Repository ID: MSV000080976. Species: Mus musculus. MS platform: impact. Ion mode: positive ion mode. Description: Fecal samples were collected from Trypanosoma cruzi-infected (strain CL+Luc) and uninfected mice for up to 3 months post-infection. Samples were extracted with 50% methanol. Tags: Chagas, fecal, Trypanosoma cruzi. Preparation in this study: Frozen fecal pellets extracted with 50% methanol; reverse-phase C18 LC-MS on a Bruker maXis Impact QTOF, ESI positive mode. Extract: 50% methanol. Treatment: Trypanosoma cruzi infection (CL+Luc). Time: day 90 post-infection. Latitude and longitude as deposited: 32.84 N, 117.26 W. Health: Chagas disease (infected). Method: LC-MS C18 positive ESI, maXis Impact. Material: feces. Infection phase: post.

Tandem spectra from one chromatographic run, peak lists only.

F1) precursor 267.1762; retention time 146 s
strong (>30%): 137.0637
medium (5-30%): 250.1469 179.0736 239.0262 72.0873 138.0657
weak (<5%): 257.0356 267.1723 221.0176 122.0391 251.1544 84.0855

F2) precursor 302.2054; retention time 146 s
strong (>30%): 100.0800 146.0848
medium (5-30%): 86.1017 102.0959 132.1045 84.0858 145.1017 125.0634 302.2011 110.0739 213.1275 84.0490 128.0770 259.1668
weak (<5%): 82.0689 85.0337 81.0761 123.1189 156.0703 143.0768 128.1116 220.0635 215.1408 130.0919 213.1618 126.0961 129.1038 70.0708

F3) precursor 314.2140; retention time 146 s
strong (>30%): 110.0754 314.2102 268.2057
medium (5-30%): 156.0796 95.0648 269.2086 83.0653 129.1054 111.0801
weak (<5%): 253.0325 138.0675 165.0649 112.0899 116.0755 266.1855 84.0849 239.0256 240.1865 70.0713 81.0489 153.0688 190.0567 206.1213 93.0520 111.0636 112.0541 166.0906 169.1364

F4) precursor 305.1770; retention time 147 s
strong (>30%): 100.0802
medium (5-30%): 146.0849 137.1115 264.2093 132.1052 259.1690 221.1679 82.0698 266.1880
weak (<5%): 84.0858 86.1014 158.1215 101.0841 169.1358 128.0743 215.1433 156.0741 125.0631 145.1009 112.1171 239.0236 130.0903 262.1936 257.0362

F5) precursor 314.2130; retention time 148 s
strong (>30%): 110.0752 314.2104 268.2055 156.0808
medium (5-30%): 111.0777 95.0651 112.0904 269.1981 153.0678 93.0484 83.0661
weak (<5%): 157.0811 239.0273 129.1070 141.1311 206.1209 257.0389 240.1830 116.0765 171.0781 209.0429 84.0864 270.2161 130.0893 110.0500 112.0544 158.0894 156.0563

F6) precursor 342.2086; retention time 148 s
strong (>30%): 110.0755 342.2038 296.1980 156.0815
medium (5-30%): 302.1311 327.1222 132.0504 150.0569 297.1986 231.1029 259.1230 111.0773 84.0869 151.0661 298.2190 70.0708 95.0649 112.0544 246.0469 258.0484 116.0740 285.1005 120.0837 138.0678 139.0565 325.1774 306.0487 130.0877

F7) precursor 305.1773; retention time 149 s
strong (>30%): 100.0802 146.0847
medium (5-30%): 137.1109 264.2112 132.1054 221.1680 259.1680 266.1904 86.1019 82.0700
weak (<5%): 84.0868 125.0641 128.0739 257.0343 101.0818 130.0905 145.0999 169.1391 215.1425 158.1208 262.1924 126.0950 72.0861 156.0698 220.1835 213.1618 116.0743 112.1157

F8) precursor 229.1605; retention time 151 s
strong (>30%): 116.0749 86.1015 70.0705 72.0863
medium (5-30%): 149.0623 117.0773 163.0772 132.1062
weak (<5%): 185.0748 123.0467 110.0736 107.0545 84.0858 87.1046 150.0683 124.0518 119.0527 132.0849 183.0733

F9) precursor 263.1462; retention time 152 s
strong (>30%): 170.0633 137.0635 188.0740
medium (5-30%): 142.0676 70.0706 144.0810 146.0643 171.0660 202.1462 86.1013 132.0841 120.0839 84.0849 145.0822 118.0679 216.0909 150.0611 130.0661 172.0777 128.0748 239.0298 154.0728 143.0741 107.0526 159.0941 160.0812 182.0656 189.0798

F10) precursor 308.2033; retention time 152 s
strong (>30%): 308.1996 137.1112 264.2099
medium (5-30%): 221.1683 266.1892 262.1953 265.2130 220.1837 138.1135 222.2002
weak (<5%): 222.1725 290.1897 165.0582 205.1726 267.1917 84.0850 246.1984 100.0806 128.1109 236.1318 150.1188 110.0754 263.1962 136.1035 156.0786 86.0997 151.0769 130.0920

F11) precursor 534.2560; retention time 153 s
strong (>30%): 174.1163 118.0910
medium (5-30%): 320.1740 496.2029 116.0754 156.1057 175.1228 132.1056 88.0811 196.0730 142.0907 98.0668
weak (<5%): 497.2075 153.0555 195.0703 84.0861 74.0645 223.0773 229.1593 115.1020 192.1284 101.0901 130.0904 328.1606 321.1739 230.1589 114.0995 162.0582

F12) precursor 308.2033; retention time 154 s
strong (>30%): 308.1995 137.1114 264.2097
medium (5-30%): 221.1681 266.1889 262.1945 220.1843 265.2129
weak (<5%): 138.1148 222.1988 222.1728 205.1729 150.1189 267.1909 290.1891 84.0857 86.1012 163.1270 128.1110 246.1997 203.1585 263.1987

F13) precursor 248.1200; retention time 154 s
strong (>30%): 248.1173 230.1068 215.0834 217.0986 202.0762
medium (5-30%): 182.0667 214.0747 216.0892 156.0845 218.1061 203.0807 231.1086 189.1044 151.0496
weak (<5%): 152.0566 107.0544 144.0847 157.0906 164.0535 168.0833 130.0720 186.0804 183.0739 129.0742 228.0736 187.0899 160.0772 84.0849

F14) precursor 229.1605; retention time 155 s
strong (>30%): 116.0747 86.1013 70.0712
medium (5-30%): 149.0630 72.0864 123.0489
weak (<5%): 210.0810 110.0756 121.0725 84.0862 107.0542 163.0797 87.1018 117.0744

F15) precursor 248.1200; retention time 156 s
strong (>30%): 248.1173 230.1067 215.0831 217.0994 202.0754
medium (5-30%): 214.0758 216.0893 156.0851 218.1050 203.0813 189.1030 231.1093
weak (<5%): 182.0679 129.0744 130.0699 144.0838 157.0883 187.0881 160.0796 132.0845 146.0630 190.1101 184.0794 110.0752 151.0499 107.0548 166.0753 170.0660

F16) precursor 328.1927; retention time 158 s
strong (>30%): 282.1840 110.0758 213.1260
medium (5-30%): 116.0735 217.1202 283.1852 70.0706 86.0989 84.0857 156.0808 107.0532 95.0658 129.1061 83.0650 284.1936 183.1486 120.0807 165.0706 201.1246 180.0721 169.0984 126.0614 266.1234 111.0590 183.1180 112.0815 203.0873
weak (<5%): 152.0732

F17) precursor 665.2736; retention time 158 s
strong (>30%): 306.1571 138.0593
medium (5-30%): 262.1685 126.0593 165.0780 186.0783 144.0680 307.1605 129.0584 219.1386 168.0703 284.0548 233.1523 132.1069 523.2529 213.1294 292.1347 274.1348 199.1097 162.1174 502.7236 236.1509 250.0881
weak (<5%): 665.2687 173.1314 144.1052 260.1157 139.0633

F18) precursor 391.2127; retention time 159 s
strong (>30%): 230.1411 128.0753 307.1704 248.1526
medium (5-30%): 212.1304 355.1873 141.0703 159.0804 86.1012 164.1118 187.0750 231.1461 110.0756 84.0859 241.1620 138.0587 213.0926 129.1075 126.0597 185.0972 187.1105 309.1835 308.1735 130.0526 130.0909 216.1283 116.0752 134.0650

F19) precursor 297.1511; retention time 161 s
strong (>30%): 297.1474 136.0665 120.0846 108.0484 251.1431 126.0595
medium (5-30%): 166.0524 86.1011 279.1377 136.0466 84.0855 84.0492 162.0596 107.0529 137.0645 186.0963 138.0575 261.1255 166.0896 295.1088 110.0756 114.0972 208.0626 119.0488 121.0821 131.0546 175.1248 134.1026

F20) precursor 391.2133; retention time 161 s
strong (>30%): 230.1416 355.1889 307.1681 212.1322
medium (5-30%): 128.0751 248.1535 162.0581 116.0757 159.0807 231.1438 309.1879 129.1062 187.0757 164.1113 110.0743 308.1727 138.0582 373.2017 86.0639 170.0827 84.0858 208.0653 242.1056 144.1078 130.0877 173.0949 196.1358 241.1574

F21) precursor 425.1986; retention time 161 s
strong (>30%): 389.1734 144.0849 214.1122 217.1024
medium (5-30%): 162.0593 232.1213 208.0651 196.1001 390.1805 292.1225 215.1147 275.1402 110.0738 178.0916 120.0856 136.0804 218.1030 197.1028 407.1819 263.1352 152.0761 371.1610 130.0902 124.0810 342.1551 276.1498 156.0817 224.0927

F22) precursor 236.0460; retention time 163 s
strong (>30%): 162.0591 161.0517 178.0535
medium (5-30%): 144.0488 133.0567 134.0646 105.0617 116.0536 176.0742 208.0632 217.9938 163.0618 190.0530 233.9877 192.0379 208.0094 146.0620 103.0582 226.0206 220.0312
weak (<5%): 202.0217 164.0371 146.0274 148.0801 120.0850 174.0286 145.0514 104.0547

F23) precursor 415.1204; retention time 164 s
strong (>30%): 162.0590 208.0640
medium (5-30%): 190.0537 163.0622 209.0674
weak (<5%): 191.0572

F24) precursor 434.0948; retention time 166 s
strong (>30%): 230.0454 162.0587
medium (5-30%): 282.0320 208.0638 190.0533 264.0209 163.0617
weak (<5%): 231.0487 246.0113 283.0346 256.0519 300.0428 209.0668

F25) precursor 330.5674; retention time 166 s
strong (>30%): 162.0587 282.0310
medium (5-30%): 264.0219 256.0518 238.0417 202.0219 163.0623 210.0463 220.0317 254.0372 246.0107 228.0567 300.0411
weak (<5%): 190.0532 144.0489 192.0374 236.0266 283.0330 134.0630 208.0643 84.0859

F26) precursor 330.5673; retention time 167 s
strong (>30%): 162.0588 282.0313
medium (5-30%): 264.0208 238.0425 256.0526 220.0309 210.0466 163.0619 246.0107 254.0359 300.0424 202.0209 190.0532 228.0575
weak (<5%): 192.0376 208.0630 144.0492 283.0334 134.0632 236.0275 229.1582 148.0440

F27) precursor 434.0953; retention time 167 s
strong (>30%): 230.0459 162.0588
medium (5-30%): 282.0310 208.0637 190.0534 264.0211 163.0620 300.0409
weak (<5%): 246.0106 231.0488 283.0342 256.0523 209.0682 158.1018 238.0416 265.0251

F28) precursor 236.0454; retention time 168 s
strong (>30%): 162.0591
medium (5-30%): 144.0501 134.0645 116.0535 107.0536 208.0079 161.0497 234.0709 210.0481 220.0297 226.0200 110.0775 163.0595 233.9885 190.0538 228.0548
weak (<5%): 146.0650 148.0447 217.9988 84.0858 208.0322 202.0201 131.0606 133.0572 151.1247 192.0409 205.9952 149.0634

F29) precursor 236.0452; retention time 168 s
strong (>30%): 162.0591
medium (5-30%): 144.0485 134.0649 210.0461 116.0538 163.0617 107.0527 84.0867 110.0752 146.0663 220.0346 133.0599 228.0570 148.0430 161.0503 192.0391 200.0026 233.9946 148.0915 95.0567 190.0529 202.0249 86.1029
weak (<5%): 136.0801 208.0123 164.0216 226.0272 119.0531

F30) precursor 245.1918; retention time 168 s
strong (>30%): 162.0591 86.1015
medium (5-30%): 85.0340 238.0432 210.0481 228.0567 220.0311 236.0233 87.1045 134.0632 202.0202 192.0396 84.0849 209.0981 218.0135 155.1197 121.0704 110.0752 101.0095 116.0512 174.0252
weak (<5%): 144.0504 230.0839 208.0294 130.0682 159.0937 190.0234 146.0631

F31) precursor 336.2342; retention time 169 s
strong (>30%): 100.0800 107.0533 336.2311 206.1203 147.0598 220.1381
medium (5-30%): 162.0589 171.1512 319.2040 110.0751 188.1786 132.1060 129.1061 99.0963 72.0849 146.0641 86.1007 209.1314 170.1675 84.0868 177.0591 117.1058 121.0793 136.0808 156.0775 116.0755 207.1270 144.0845

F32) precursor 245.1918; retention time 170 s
strong (>30%): 86.1016 162.0590
medium (5-30%): 85.0337 238.0440 220.0338 84.0855 210.0474 69.0753 230.0847 228.0574 102.0963 192.0361
weak (<5%): 155.1227 202.0209 144.0517 209.1015 81.0751 163.0646 132.1058 236.0265 123.1178 130.0687 120.0873 116.0540 129.1086 208.0289 134.0642 191.0883

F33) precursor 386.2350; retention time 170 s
strong (>30%): 386.2311 110.0757 340.2260 156.0809
medium (5-30%): 341.2253 95.0647 112.0896 342.2404
weak (<5%): 384.2098 338.2079 111.0787 83.0641 157.0831 111.0592 136.0809 384.2552 325.2176 162.0598 125.1024 213.1497 195.1435 152.0792 139.0556 190.0517 84.0871 167.0939 107.0894 322.2216

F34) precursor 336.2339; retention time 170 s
strong (>30%): 100.0800 147.0600 234.1276 206.1229 336.2329 107.0534
medium (5-30%): 162.0581 146.0635 220.1347 110.0752 171.1542 130.0919 116.0741 319.2047 205.0757 72.0854 322.1857 136.0803 147.0930 163.0908 132.1066 188.1798 208.0626 129.1038 164.0727 86.1016 136.0613 70.0696

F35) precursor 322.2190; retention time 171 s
strong (>30%): 322.2153 151.1272 278.2256
medium (5-30%): 235.1840 280.2054 276.2095 279.2285 234.1994 84.0860 144.0860 152.1310
weak (<5%): 206.1215 110.0756 236.2126 236.1879 162.0588 281.2107 305.1901 107.0527 304.2047 129.1069 278.1355 116.0737 86.1037 277.2138 278.1765 195.1591 149.1122

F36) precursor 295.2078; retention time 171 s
strong (>30%): 206.1214 107.0535 278.1781
medium (5-30%): 161.1117 162.0582 149.0636 207.1232 102.0963 130.1265 120.0850 279.1775 150.0829 295.2066 110.0758 108.0568
weak (<5%): 84.0864 121.0699 282.0305 173.0259 191.0360 100.0800 162.1132 129.1084 293.1898 136.0800 226.0487

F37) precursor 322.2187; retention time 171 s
strong (>30%): 322.2160 151.1271 278.2261
medium (5-30%): 235.1846 280.2047 276.2120 279.2294 278.1350 234.2010 152.1302
weak (<5%): 236.2146 236.1861 86.1013 280.1710 84.0861 304.2092 219.1897 303.1319 281.2065 206.1213 110.0755 285.1189 260.1269 232.0805 162.0596 150.1207 164.1344 277.2131

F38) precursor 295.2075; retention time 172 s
strong (>30%): 206.1216 107.0537 278.1785 161.1110 162.0596
medium (5-30%): 136.0807 150.0811 120.0489 84.0859 110.0756 207.1212 102.0954 120.0859 149.0628 100.0809 279.1845 191.0404 130.1267 121.0529 146.0621 173.0253 191.1279 251.1449 129.1059 108.0574 164.0936 180.0702 137.0800

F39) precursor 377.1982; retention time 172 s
strong (>30%): 218.1060 216.0913 130.0544 286.0967 117.0596
medium (5-30%): 234.1281 200.0963 246.1020 99.0494 240.0908 116.0764 170.0866 190.1094 110.0748 230.1083 202.1102 74.0654 136.0802 228.0897 154.0899 242.1053 84.0496 217.0969 204.0911 162.0586 258.1010 188.0954 377.2019

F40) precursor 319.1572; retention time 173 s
strong (>30%): 277.1329 302.1280 259.1223
medium (5-30%): 231.0802 284.1180 278.1350 319.1540 233.1427 150.0592 151.1274 151.0652 132.0490 260.1225 278.2257
weak (<5%): 303.1317 230.0948 257.1076 187.0908 140.0864 111.0600 242.0959 235.1842 134.0638 232.0821 127.0776 285.1211 280.2052 113.0748

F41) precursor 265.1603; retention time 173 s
strong (>30%): 120.0851 177.0618 221.0597 145.0322
medium (5-30%): 247.0753 116.0747 203.0481 103.0586 117.0369 121.0883 72.0874 219.0819 149.0642 110.0755
weak (<5%): 178.0617 146.0358 166.0886 191.0840 148.0421 222.0617 84.0856 118.0425 147.0938 221.1328 248.0807 157.0439 204.0519 175.0562

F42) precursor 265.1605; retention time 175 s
strong (>30%): 120.0849
medium (5-30%): 116.0752 103.0593 72.0866 177.0658 221.0602 121.0880 247.0762 166.0902 70.0703 145.0332 203.0482
weak (<5%): 219.0830 133.0808 110.0776 191.0877 107.0544 167.0911

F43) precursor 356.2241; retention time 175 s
strong (>30%): 110.0757 356.2206 310.2159 156.0806
medium (5-30%): 182.0849 95.0651 354.2024 84.0858 146.0643 162.0581 229.1561 111.0774 311.2185 183.1166 297.1295 129.1073 243.1351
weak (<5%): 116.0745 83.0657 311.1968 112.0907 136.0799 312.2258 267.0804 265.0981 197.1322 86.1000 170.0890

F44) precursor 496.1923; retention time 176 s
strong (>30%): 166.0900 253.1212 120.0849 126.0411
medium (5-30%): 151.0542 207.1164 451.1663 238.0850 496.1889 167.0925 171.0626 286.0901 235.1107 254.1241 123.0592 154.0374 193.0648 258.0942 199.0566 478.1769 313.0994 493.2816 156.0811 331.1116 221.0578 268.0783 139.0542 386.1375

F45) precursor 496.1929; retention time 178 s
strong (>30%): 166.0901 253.1211 120.0847 126.0413
medium (5-30%): 207.1150 151.0542 238.0851 156.0802 154.0350 167.0932 171.0625 123.0600 313.0992 496.1891 193.0639 451.1679 235.1101 286.0892 139.0532 478.1768 165.0692 386.1341 210.0917 254.1236 121.0889 199.0561 340.1323 258.0943

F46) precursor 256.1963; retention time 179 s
strong (>30%): 256.1935 238.1833 220.1727
medium (5-30%): 239.1872
weak (<5%): 221.1754 96.0854 122.1000 108.0850 192.1783 198.1532 124.1165 94.0693 107.0903 105.0741 81.0747 110.1005 202.1618 123.1090

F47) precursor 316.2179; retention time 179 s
strong (>30%): 102.0958 159.1167 123.1208
medium (5-30%): 316.2144 110.0752 128.1107 277.1315 86.1006 116.0752 115.0423 84.0851 81.0753 239.1528 72.0865 173.1313 170.0643 114.0952 195.0930 239.1156 103.0975 129.1072 222.0922 70.0708 302.1239 167.0941 259.1237
weak (<5%): 178.0705 184.1727

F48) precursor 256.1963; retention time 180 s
strong (>30%): 256.1938 238.1831 220.1729
medium (5-30%): 239.1864 221.1753
weak (<5%): 192.1775 108.0841 96.0851 124.1152 94.0691 93.0738 202.1635 198.1525 109.0931 180.1406 236.1667 110.1001

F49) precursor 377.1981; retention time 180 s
strong (>30%): 218.1056 117.0587 200.0950
medium (5-30%): 130.0540 202.1104 99.0483 74.0652 228.0895 154.0906 188.0969 190.1104 219.1092 377.1927 86.1009 136.0778 359.1848 313.1773 182.0835 170.0840 116.0743 100.0806
weak (<5%): 331.1898 110.0750 206.1170 124.0800 120.0854 233.1500 132.1067

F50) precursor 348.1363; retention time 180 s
strong (>30%): 330.1217 348.1327 132.0484 244.1109
medium (5-30%): 331.1259 133.0529 329.1159 211.0898 216.1156 86.1007 105.0613 129.1082 170.0843 248.1441 245.1127
weak (<5%): 311.1074 239.0830 188.0937 313.1015 212.0936 150.0575 142.0881 283.1105 234.1265 110.0737 176.0763 285.1051 155.0867

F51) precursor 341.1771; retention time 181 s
strong (>30%): 108.0489 166.0536 297.1476 126.0588 341.1726 138.0588
medium (5-30%): 122.0643 251.1431 86.1010 170.1216 148.0444 298.1518 109.0520 167.0568 162.0596 110.0760 120.0480 102.0599
weak (<5%): 124.0428 84.0860 137.0649 295.1677 112.0797 123.0682 132.1038 130.0912 127.0618 166.0911
